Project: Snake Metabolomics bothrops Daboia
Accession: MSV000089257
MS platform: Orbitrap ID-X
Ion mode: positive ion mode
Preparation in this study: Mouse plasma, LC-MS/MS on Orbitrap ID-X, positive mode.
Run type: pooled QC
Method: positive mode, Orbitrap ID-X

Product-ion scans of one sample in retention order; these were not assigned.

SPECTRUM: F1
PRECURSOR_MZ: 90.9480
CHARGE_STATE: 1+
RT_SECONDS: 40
55.9345, 1778
65.0387, 658
72.9373, 9999
79.9301, 530
90.9478, 7387

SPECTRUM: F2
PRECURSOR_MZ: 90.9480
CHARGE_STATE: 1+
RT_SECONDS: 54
55.9346, 1411
72.9373, 9999
90.9479, 7797

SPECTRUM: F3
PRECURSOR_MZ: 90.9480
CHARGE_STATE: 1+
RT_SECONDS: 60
55.9346, 1177
59.9472, 464
65.0388, 507
72.9373, 9999
90.9479, 9452

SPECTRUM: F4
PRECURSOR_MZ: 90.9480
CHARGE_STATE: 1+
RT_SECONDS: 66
55.9346, 1421
72.9373, 9999
81.8900, 494
90.9479, 8373

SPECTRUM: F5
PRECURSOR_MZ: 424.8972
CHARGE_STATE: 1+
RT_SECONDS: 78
90.9769, 9999
220.9347, 5956
288.9222, 4199

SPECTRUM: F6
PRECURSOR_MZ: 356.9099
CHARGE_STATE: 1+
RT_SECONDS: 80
90.9769, 9999
220.9347, 5502
288.9222, 1505

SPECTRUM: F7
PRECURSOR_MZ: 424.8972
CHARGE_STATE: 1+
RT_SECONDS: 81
90.9769, 9999
220.9348, 6093
288.9223, 4267

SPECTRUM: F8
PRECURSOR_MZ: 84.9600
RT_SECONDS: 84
56.9650, 9999
84.9599, 3501

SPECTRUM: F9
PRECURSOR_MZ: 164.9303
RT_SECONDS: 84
62.9819, 9999
164.9304, 9042

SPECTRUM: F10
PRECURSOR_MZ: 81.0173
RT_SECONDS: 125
63.0066, 1651
64.0144, 654
64.9859, 439
65.9937, 9999
81.0172, 5600

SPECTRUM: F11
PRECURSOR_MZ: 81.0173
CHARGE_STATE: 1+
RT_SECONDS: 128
63.0066, 1545
64.0144, 591
65.9937, 9999
81.0172, 5297

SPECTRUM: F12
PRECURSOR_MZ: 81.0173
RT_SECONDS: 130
63.0066, 1627
64.0145, 662
64.9859, 464
65.9937, 9999
81.0172, 5507

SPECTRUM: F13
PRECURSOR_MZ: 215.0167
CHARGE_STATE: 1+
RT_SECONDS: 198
72.0809, 1926
78.0487, 573
167.0733, 1455
199.8947, 524
215.0165, 9999

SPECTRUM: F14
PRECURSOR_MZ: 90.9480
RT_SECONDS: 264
55.9346, 1599
57.9351, 660
72.9373, 9999
90.9479, 8193

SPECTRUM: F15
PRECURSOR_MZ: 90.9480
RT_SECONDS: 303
55.9346, 1579
58.9429, 900
66.8823, 591
72.9373, 9999
90.9479, 8124

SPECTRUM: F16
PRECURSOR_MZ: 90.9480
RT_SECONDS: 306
55.9346, 1777
57.9350, 1056
60.9995, 553
72.9373, 9999
90.9479, 9330

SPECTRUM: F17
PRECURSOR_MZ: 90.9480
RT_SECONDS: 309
55.9346, 1116
56.9423, 555
57.9351, 1018
72.9373, 9999
90.9479, 7831

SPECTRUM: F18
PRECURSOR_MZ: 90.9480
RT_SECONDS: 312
55.9346, 1230
57.9350, 1080
72.9373, 9999
90.9479, 7856

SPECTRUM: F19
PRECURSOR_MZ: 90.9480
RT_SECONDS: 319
55.9346, 1695
57.9350, 856
58.9428, 788
72.9374, 9999
90.9479, 9193

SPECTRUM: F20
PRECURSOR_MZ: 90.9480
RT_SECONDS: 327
55.9346, 1543
57.9350, 892
58.9426, 603
72.9373, 9999
90.9479, 7509

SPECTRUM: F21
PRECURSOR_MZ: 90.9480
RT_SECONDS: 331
55.9346, 1199
57.9350, 642
72.9373, 9999
90.9479, 7026

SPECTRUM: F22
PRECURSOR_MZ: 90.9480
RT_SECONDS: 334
55.9346, 2121
57.9351, 896
59.9304, 737
72.9373, 9999
90.9479, 7699

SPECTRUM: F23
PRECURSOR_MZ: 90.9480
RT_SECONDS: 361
55.9347, 1205
57.9351, 648
72.9374, 9999
90.9479, 7983

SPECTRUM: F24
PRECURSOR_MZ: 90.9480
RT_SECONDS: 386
55.9346, 1648
57.9350, 1006
59.9163, 487
72.9374, 9999
90.9479, 8031

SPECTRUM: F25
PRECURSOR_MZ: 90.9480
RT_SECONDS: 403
55.9345, 1578
57.9351, 1052
72.9373, 9999
90.9479, 7363

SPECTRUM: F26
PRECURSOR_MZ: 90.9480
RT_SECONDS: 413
55.9346, 1165
65.9894, 602
68.0617, 538
72.9373, 9999
90.9478, 8437

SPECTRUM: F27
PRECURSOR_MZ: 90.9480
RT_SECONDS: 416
50.9669, 477
55.9346, 1481
72.9373, 9999
90.9478, 8168

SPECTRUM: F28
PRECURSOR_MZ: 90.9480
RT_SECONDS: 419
55.9345, 823
57.9351, 845
72.9373, 9999
90.9479, 6767

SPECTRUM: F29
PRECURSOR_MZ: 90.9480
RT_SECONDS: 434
55.9346, 1507
57.9350, 668
72.9373, 9999
90.9479, 7836

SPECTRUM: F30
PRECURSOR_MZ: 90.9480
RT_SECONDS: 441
55.9346, 1400
72.9373, 9999
90.9479, 8739

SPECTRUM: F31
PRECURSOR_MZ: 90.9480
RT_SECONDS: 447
55.9346, 1335
58.9429, 738
71.9248, 471
72.9373, 9999
90.9478, 6821

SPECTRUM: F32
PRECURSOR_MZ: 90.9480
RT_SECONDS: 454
55.7685, 433
55.9345, 1409
58.5080, 523
72.9373, 9999
83.2932, 460
83.5514, 493
84.1943, 444
90.9478, 7182

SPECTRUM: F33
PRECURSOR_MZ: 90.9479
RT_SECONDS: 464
55.9346, 1199
57.9349, 902
72.9373, 9999
87.8645, 536
90.9479, 8095

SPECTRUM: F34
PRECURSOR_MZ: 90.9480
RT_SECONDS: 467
55.9346, 1334
68.9085, 477
72.9373, 9999
90.9479, 7616

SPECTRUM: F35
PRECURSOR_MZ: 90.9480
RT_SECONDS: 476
55.9346, 1316
57.9351, 1395
58.9428, 787
72.9373, 9999
90.9479, 8319

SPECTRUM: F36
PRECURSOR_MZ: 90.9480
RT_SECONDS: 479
54.8970, 505
55.9346, 1144
57.9350, 683
72.9373, 9999
90.9479, 7358

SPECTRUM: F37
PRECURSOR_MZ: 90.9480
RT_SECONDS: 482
55.9346, 1371
57.9349, 702
72.9373, 9999
87.9548, 531
90.9479, 7284

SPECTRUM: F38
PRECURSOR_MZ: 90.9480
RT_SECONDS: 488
55.9346, 1609
57.9350, 784
72.9373, 9999
82.0096, 653
90.9478, 8529

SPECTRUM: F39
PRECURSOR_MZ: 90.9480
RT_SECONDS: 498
55.9346, 1258
57.9350, 1222
72.9373, 9999
90.9478, 8349

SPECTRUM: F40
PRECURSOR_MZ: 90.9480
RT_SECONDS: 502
55.9347, 1254
57.9350, 1214
72.9373, 9999
90.9479, 8363

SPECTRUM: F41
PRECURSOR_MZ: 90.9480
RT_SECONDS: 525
55.9346, 1564
57.9351, 780
59.9304, 641
72.9373, 9999
90.9479, 6489

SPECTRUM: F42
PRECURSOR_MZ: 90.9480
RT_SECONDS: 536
55.9347, 925
57.9350, 1160
58.9329, 522
72.9373, 9999
90.9479, 7148

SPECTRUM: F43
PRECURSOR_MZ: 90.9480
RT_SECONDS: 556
55.9346, 1684
57.9349, 782
72.9373, 9999
90.9479, 8295

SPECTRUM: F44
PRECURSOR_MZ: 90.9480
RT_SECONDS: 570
55.9345, 1634
57.9349, 1081
72.9373, 9999
90.9479, 7055

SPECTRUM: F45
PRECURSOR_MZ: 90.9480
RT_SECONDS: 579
55.9345, 1842
72.9373, 9999
73.9543, 543
83.9610, 539
90.9479, 9101

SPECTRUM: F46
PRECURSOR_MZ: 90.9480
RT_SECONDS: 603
55.9346, 2207
57.9350, 1106
72.9373, 9999
90.9479, 9691

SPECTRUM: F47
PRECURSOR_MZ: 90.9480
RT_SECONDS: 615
55.9346, 1398
57.9351, 869
72.9373, 9999
90.9479, 7968

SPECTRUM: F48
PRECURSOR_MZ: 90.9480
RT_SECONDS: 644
55.9347, 1343
57.9350, 1709
58.9429, 944
72.9373, 9999
90.9479, 9325

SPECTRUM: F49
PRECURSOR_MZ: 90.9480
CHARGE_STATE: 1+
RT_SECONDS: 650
55.9346, 1011
57.9350, 862
58.9428, 791
72.9373, 9999
90.9479, 6718

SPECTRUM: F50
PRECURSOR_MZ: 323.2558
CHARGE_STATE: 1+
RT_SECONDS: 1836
67.0544, 577
69.0701, 1103
81.0701, 526
95.0857, 749
97.1014, 583
100.9909, 388
176.9855, 666
232.9206, 450
295.1196, 526
323.2559, 9999

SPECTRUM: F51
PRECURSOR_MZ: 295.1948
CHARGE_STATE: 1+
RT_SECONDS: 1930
57.0701, 976
67.0544, 1244
69.0700, 1019
70.9807, 1406
74.9755, 954
81.0701, 1548
92.9861, 1755
93.0700, 928
95.0857, 2008
97.1015, 1341
105.0700, 1699
109.1015, 1210
119.0856, 1341
123.1170, 850
135.0807, 1715
165.0374, 761
175.1477, 800
295.1947, 9999

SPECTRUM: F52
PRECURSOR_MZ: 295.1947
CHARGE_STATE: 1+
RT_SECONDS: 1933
57.0700, 1037
67.0543, 1045
69.0700, 1317
70.9805, 1230
74.9755, 875
81.0699, 1905
83.0857, 1363
92.9859, 1808
93.0701, 785
95.0855, 2114
97.1013, 924
105.0698, 1019
109.1015, 1271
121.1009, 794
123.1167, 801
157.1013, 684
202.2182, 709
295.1944, 9999

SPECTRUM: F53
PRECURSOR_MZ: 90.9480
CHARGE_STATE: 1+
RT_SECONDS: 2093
55.9346, 1427
72.9374, 9999
90.9479, 6874

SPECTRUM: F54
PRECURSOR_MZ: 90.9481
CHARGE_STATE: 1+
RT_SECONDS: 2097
55.9346, 1626
72.9373, 9999
90.9479, 8051

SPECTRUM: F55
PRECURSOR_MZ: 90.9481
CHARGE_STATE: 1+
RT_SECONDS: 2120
55.9346, 1302
57.9351, 455
72.9374, 9999
90.9479, 7558

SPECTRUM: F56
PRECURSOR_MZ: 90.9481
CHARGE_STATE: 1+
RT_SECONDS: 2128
55.9346, 1141
72.9374, 9999
90.9479, 8744

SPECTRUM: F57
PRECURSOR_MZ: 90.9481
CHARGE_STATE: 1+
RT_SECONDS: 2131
55.9346, 1843
72.9373, 9999
90.9479, 8105

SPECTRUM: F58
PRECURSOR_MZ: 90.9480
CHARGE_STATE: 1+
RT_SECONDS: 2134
55.9345, 2335
57.9350, 548
72.9373, 9999
90.9479, 8627

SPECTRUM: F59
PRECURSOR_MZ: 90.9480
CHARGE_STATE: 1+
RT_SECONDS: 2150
55.9345, 1260
72.9373, 9999
90.9479, 7743

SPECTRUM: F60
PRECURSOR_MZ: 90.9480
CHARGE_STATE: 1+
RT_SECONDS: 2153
55.9346, 1501
57.9350, 453
72.9373, 9999
90.9479, 7270

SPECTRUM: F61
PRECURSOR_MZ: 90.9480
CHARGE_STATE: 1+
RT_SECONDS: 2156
55.9345, 1359
59.9304, 412
72.9373, 9999
90.9479, 8354

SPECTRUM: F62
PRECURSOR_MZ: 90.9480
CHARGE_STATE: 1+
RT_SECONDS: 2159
55.9346, 1567
57.9350, 450
72.9373, 9999
90.9479, 9267
